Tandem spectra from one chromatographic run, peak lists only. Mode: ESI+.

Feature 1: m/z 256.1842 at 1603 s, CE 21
[88.0757, 4],[194.0093, 9]
[256.1843, 100]

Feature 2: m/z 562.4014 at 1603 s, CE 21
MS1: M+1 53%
[88.1120, 100],[202.0898, 5]
[562.4025, 26]

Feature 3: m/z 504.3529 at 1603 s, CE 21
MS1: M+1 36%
[94.9734, 8],[102.1277, 100]
[210.1755, 9],[499.4111, 11]
[504.3492, 18]

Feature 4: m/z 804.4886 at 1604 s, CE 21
[86.0899, 13],[89.0599, 25]
[133.0860, 21],[299.3671, 13]
[413.2654, 36],[414.2698, 39]
[421.9208, 12],[462.3193, 12]
[534.5446, 15],[625.7144, 13]
[804.4861, 100]

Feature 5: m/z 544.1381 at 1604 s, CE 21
[60.0808, 6],[102.1278, 15]
[115.8848, 5],[158.9633, 8]
[173.0965, 7],[224.0186, 8]
[227.0834, 17],[259.1057, 5]
[314.7476, 7],[319.0589, 5]
[358.6593, 6],[526.1278, 6]
[532.0753, 6],[544.1371, 100]

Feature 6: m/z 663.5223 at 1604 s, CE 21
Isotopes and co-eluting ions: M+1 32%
[76.8731, 18],[148.9485, 16]
[164.8206, 18],[203.0852, 93]
[262.3262, 16],[327.0015, 16]
[405.4724, 16],[488.1135, 16]
[495.2647, 75],[533.6945, 17]
[551.3278, 100],[565.9774, 18]
[579.3126, 16],[607.3904, 69]

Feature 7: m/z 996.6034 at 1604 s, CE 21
[105.0700, 12],[133.0861, 16]
[186.0862, 5],[209.9550, 5]
[329.1898, 11],[426.3036, 5]
[449.4875, 5],[462.0753, 5]
[477.2795, 7],[738.7932, 5]
[847.2185, 5],[927.4579, 5]
[996.6039, 100]

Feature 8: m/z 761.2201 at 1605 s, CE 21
[89.0599, 3],[133.0860, 4]
[184.0733, 100],[185.0771, 6]
[299.0621, 4],[761.2181, 27]

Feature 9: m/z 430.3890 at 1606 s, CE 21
[64.9774, 6],[98.9841, 7]
[158.9639, 54],[302.1453, 4]
[310.8386, 4],[311.2941, 44]
[430.3889, 100]

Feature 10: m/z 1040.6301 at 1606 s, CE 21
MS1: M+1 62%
[114.9831, 9],[133.0864, 14]
[877.1376, 9],[969.6575, 9]
[1040.6309, 100]

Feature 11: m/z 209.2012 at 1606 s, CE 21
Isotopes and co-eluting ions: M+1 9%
[135.0805, 1],[149.0234, 3]
[209.2011, 100]

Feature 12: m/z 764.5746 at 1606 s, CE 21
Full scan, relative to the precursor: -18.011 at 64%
[102.1276, 100],[115.1363, 8]
[203.0857, 43],[364.9988, 11]
[473.9882, 8],[520.7231, 9]
[543.5889, 10],[566.0639, 10]
[676.6870, 9],[764.5751, 55]

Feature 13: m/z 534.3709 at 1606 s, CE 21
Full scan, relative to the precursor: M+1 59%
[60.0808, 99],[65.0427, 9]
[75.1004, 10],[114.0858, 9]
[212.2701, 9],[312.9420, 9]
[389.2462, 9],[524.0846, 8]
[534.3723, 100]

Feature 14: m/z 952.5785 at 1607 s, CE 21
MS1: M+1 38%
[105.0698, 100],[133.0858, 78]
[405.0312, 50],[418.1985, 59]
[451.3569, 57],[936.5508, 63]

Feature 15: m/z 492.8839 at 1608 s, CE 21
[102.1277, 100],[103.1313, 5]
[158.9640, 5]

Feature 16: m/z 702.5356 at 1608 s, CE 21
[89.0597, 19],[98.0920, 11]
[133.0858, 19],[178.0049, 9]
[184.0732, 12],[209.9191, 9]
[301.2261, 9],[335.1797, 10]
[418.3065, 9],[432.5217, 10]
[615.2728, 9],[702.5353, 100]

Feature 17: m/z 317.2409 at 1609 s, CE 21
[102.1278, 100],[108.1180, 13]
[155.8590, 11],[299.1631, 16]

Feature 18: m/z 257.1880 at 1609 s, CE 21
[195.0126, 8],[203.0856, 13]
[257.1881, 100]

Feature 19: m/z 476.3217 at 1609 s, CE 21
[74.0964, 100],[145.9591, 19]
[158.9639, 44],[332.3572, 23]
[363.1722, 38],[364.1753, 94]
[420.2378, 41]

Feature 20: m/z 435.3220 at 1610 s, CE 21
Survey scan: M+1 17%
[87.9623, 91],[99.1163, 88]
[107.0733, 94],[140.0462, 88]
[167.0993, 99],[193.9225, 82]
[201.8822, 100],[217.9133, 75]
[339.8324, 92]

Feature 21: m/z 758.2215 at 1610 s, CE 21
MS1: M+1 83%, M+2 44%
[149.0451, 23],[184.0733, 100]
[203.0856, 56],[205.8795, 12]
[221.0845, 20],[239.0946, 16]
[281.0512, 45],[282.0532, 21]
[299.0614, 68],[300.0616, 31]
[341.0175, 13],[355.0711, 25]
[356.0714, 25],[359.0280, 31]
[360.0279, 18],[395.2538, 13]
[415.0376, 21],[416.0369, 39]
[429.0853, 17],[430.0908, 18]
[503.1075, 16],[504.1079, 25]

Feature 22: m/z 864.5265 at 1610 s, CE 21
[105.0700, 22],[133.0863, 11]
[177.1116, 12],[251.1436, 10]
[353.1145, 10],[864.5280, 100]

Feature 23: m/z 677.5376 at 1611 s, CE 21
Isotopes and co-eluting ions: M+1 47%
[203.1446, 85],[205.1093, 87]
[215.1597, 100],[224.2008, 89]
[449.3617, 90],[651.8184, 95]

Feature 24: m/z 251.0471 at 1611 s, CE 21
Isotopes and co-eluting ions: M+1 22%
[50.0736, 1],[98.9837, 2]
[129.8928, 1],[130.1430, 1]
[148.8140, 1],[153.0697, 2]
[223.0756, 2],[233.0363, 2]
[251.0467, 100]

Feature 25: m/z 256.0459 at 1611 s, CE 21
[256.0461, 1],[256.1845, 7]
[256.2633, 100]

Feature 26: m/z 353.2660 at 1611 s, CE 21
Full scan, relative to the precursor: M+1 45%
[58.9411, 4],[80.9479, 9]
[81.0570, 4],[102.9080, 4]
[172.9280, 4],[353.2667, 100]

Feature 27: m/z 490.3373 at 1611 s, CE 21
[88.1123, 100],[100.1119, 68]
[188.8188, 33],[452.3398, 36]

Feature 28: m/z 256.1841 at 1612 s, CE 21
[88.0757, 7],[194.0092, 8]
[256.1844, 100]

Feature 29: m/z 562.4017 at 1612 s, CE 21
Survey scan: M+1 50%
[88.1121, 100],[139.9380, 4]
[158.9640, 4],[184.8406, 4]
[211.7918, 3],[380.8442, 4]
[523.3590, 3],[562.4048, 21]

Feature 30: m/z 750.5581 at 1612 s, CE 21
[88.1121, 100],[156.8913, 13]
[176.0501, 9],[184.0736, 10]
[337.8123, 10],[363.9436, 9]
[490.1852, 11],[750.5602, 44]

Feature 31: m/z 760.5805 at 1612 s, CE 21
[86.0964, 3],[89.0599, 4]
[133.0862, 4],[149.0449, 4]
[184.0732, 100],[203.0859, 14]
[221.0845, 4],[278.9480, 3]
[281.0509, 7],[299.0622, 13]
[300.0620, 5],[301.0588, 6]
[344.9777, 3],[355.0697, 3]
[357.0687, 4],[359.0291, 6]
[417.0330, 6],[430.0897, 3]
[505.1047, 6],[707.2396, 3]
[760.5828, 55]

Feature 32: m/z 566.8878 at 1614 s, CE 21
[61.0676, 43],[90.9856, 42]
[102.1279, 100],[158.9639, 58]
[171.0866, 40],[187.0695, 43]
[392.8402, 41],[464.2001, 40]

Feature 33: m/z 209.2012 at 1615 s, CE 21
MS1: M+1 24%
[149.0234, 3],[209.2010, 100]

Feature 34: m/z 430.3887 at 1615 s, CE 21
[60.0809, 6],[64.9775, 9]
[75.9263, 6],[87.1075, 5]
[88.9867, 6],[98.9842, 8]
[158.9640, 91],[182.7774, 6]
[203.0853, 35],[308.7562, 5]
[311.2950, 55],[360.0312, 7]
[430.3887, 100]

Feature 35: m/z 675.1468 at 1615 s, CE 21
[82.8970, 6],[118.0503, 6]
[142.0166, 6],[163.1434, 6]
[167.9940, 7],[173.0964, 6]
[174.9902, 5],[224.0197, 20]
[287.7661, 6],[675.1475, 100]

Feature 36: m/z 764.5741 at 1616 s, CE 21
[93.0527, 5],[96.9744, 4]
[102.1277, 100],[137.0299, 5]
[158.9644, 9],[492.8793, 5]
[566.2714, 6],[709.5087, 5]
[764.5754, 29]

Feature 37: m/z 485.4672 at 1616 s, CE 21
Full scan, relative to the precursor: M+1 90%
[67.9912, 24],[102.1278, 100]
[103.9248, 24],[105.9111, 23]
[131.1008, 25],[148.8082, 26]
[149.8254, 23],[152.8824, 23]
[158.9646, 33],[214.0980, 27]
[358.0264, 28],[455.3816, 24]

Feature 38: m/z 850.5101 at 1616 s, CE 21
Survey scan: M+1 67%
[189.0878, 8],[194.1715, 9]
[211.0479, 7],[443.1691, 49]
[555.2938, 17],[563.2279, 12]
[591.2231, 17],[609.2312, 25]
[850.5078, 100]

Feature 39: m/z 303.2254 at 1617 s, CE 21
[55.0243, 16],[102.1277, 100]
[205.9677, 13],[237.1336, 21]

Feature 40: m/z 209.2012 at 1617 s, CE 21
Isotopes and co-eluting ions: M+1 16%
[72.3145, 96],[85.7248, 94]
[89.1553, 94],[95.6635, 94]
[137.7802, 100]

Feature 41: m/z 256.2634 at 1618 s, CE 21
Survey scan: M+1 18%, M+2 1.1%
[88.0757, 1],[256.2633, 100]

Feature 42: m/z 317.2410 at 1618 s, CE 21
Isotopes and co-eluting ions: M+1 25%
[55.9743, 16],[60.0864, 16]
[96.8763, 16],[102.1277, 100]
[203.0857, 87],[280.9007, 16]

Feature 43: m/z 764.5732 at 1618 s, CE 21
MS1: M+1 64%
[101.0132, 13],[102.1276, 100]
[120.8345, 13],[154.1503, 16]
[180.8606, 15],[208.9412, 14]
[234.0879, 15],[364.4140, 17]
[397.2629, 15],[569.3070, 15]

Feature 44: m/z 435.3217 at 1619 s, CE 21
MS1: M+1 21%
[66.0654, 52],[95.8741, 65]
[133.0856, 74],[133.9844, 70]
[214.1931, 63],[235.7603, 55]
[237.1468, 53],[239.1477, 53]
[334.9080, 61],[435.3260, 100]

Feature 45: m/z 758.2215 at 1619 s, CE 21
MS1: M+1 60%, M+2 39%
[126.1079, 3],[133.0919, 3]
[149.0449, 9],[184.0733, 10]
[221.0843, 10],[225.0432, 7]
[239.0940, 5],[281.0504, 15]
[299.0617, 32],[341.0192, 8]
[355.0706, 14],[359.0283, 16]
[415.0356, 13],[415.0680, 4]
[429.0885, 13],[455.3860, 2]
[503.1082, 11],[644.0182, 3]
[751.6285, 3],[758.2216, 100]

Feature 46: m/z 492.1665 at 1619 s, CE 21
[85.1012, 4],[102.1276, 100]
[492.1649, 8]

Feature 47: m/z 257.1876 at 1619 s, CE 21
[256.2635, 5],[257.0490, 1]
[257.1881, 5],[257.2668, 100]

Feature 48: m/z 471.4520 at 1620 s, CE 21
[55.0571, 25],[64.8873, 25]
[75.1059, 25],[88.1122, 100]
[140.1189, 28],[189.9120, 24]

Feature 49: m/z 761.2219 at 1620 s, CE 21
[80.9480, 5],[81.9643, 5]
[102.1279, 6],[156.9012, 4]
[158.9646, 5],[184.0732, 100]
[185.0769, 6],[249.0143, 5]
[255.3201, 5],[299.0613, 7]
[394.7553, 5],[415.6744, 4]
[430.0873, 6],[431.0840, 6]
[743.4516, 6],[761.2188, 60]

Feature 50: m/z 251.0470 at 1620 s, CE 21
[50.9112, 4],[114.1496, 4]
[195.1019, 4],[203.0852, 28]
[223.0757, 7],[237.0857, 4]
[251.0467, 100]

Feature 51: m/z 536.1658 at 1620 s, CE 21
[77.0473, 42],[207.9394, 46]
[299.0616, 76],[415.0372, 67]
[536.1652, 100]

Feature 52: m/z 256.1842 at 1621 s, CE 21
[256.0461, 1],[256.1844, 6]
[256.2632, 100]

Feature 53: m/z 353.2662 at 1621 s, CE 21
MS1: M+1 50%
[56.0048, 2],[58.0852, 2]
[66.0136, 2],[78.0667, 2]
[80.9479, 8],[127.8263, 2]
[154.0439, 2],[158.9642, 4]
[172.9172, 2],[293.7044, 3]
[328.0123, 2],[353.2665, 100]

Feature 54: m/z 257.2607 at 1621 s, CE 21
[256.2634, 2],[257.1880, 4]
[257.2668, 100]

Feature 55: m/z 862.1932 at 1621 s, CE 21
[186.1787, 77],[188.0214, 84]
[240.8716, 81],[292.0577, 85]
[446.8520, 86],[458.1648, 75]
[663.5615, 100],[723.4698, 78]

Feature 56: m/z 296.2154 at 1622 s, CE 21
[125.1073, 25],[207.1857, 48]
[296.2157, 100]

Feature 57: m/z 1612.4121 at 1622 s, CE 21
[200.4980, 79],[413.8101, 95]
[573.0109, 97],[1143.2860, 96]
[1237.0413, 84],[1457.2383, 100]

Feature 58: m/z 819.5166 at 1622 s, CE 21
[125.1446, 96],[126.1139, 73]
[259.0313, 82],[377.7201, 90]
[613.0168, 100],[624.9552, 91]

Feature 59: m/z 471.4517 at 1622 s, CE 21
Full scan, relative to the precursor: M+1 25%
[53.9721, 78],[80.9427, 87]
[88.1120, 100],[95.1240, 91]
[110.0177, 78],[116.0622, 73]
[274.9634, 81],[329.2784, 83]

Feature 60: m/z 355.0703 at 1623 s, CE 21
[73.0468, 13],[82.9452, 14]
[180.8360, 10],[186.9806, 11]
[203.8843, 10],[242.0465, 10]
[285.0105, 22],[355.0698, 100]

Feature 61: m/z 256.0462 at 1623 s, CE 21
[88.0757, 80],[256.0460, 100]

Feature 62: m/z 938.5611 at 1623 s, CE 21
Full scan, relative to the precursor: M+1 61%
[98.0600, 24],[111.9964, 23]
[188.2235, 23],[237.1120, 59]
[293.1739, 58],[314.0641, 24]
[497.5564, 25],[506.5183, 25]
[599.0695, 30],[839.2337, 24]
[921.5325, 43],[938.5662, 100]

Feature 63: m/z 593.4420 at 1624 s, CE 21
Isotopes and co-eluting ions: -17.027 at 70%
[89.0598, 29],[93.0413, 14]
[133.0862, 20],[593.4406, 100]

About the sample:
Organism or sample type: Homo sapiens; human cytomegalovirus
Mass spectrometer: Thermo Orbitrap Exploris 240
Preparation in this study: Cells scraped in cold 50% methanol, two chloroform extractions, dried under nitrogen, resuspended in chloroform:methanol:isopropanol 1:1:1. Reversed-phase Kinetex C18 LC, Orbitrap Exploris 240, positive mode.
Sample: treatment: HCMV infection with phosphonoacetic acid; material: cultured primary fibroblast cells; strain: primary human foreskin fibroblasts (HFF); method: positive mode, reversed phase C18; dose: 100 ug/mL; time: 72 hours post infection
Data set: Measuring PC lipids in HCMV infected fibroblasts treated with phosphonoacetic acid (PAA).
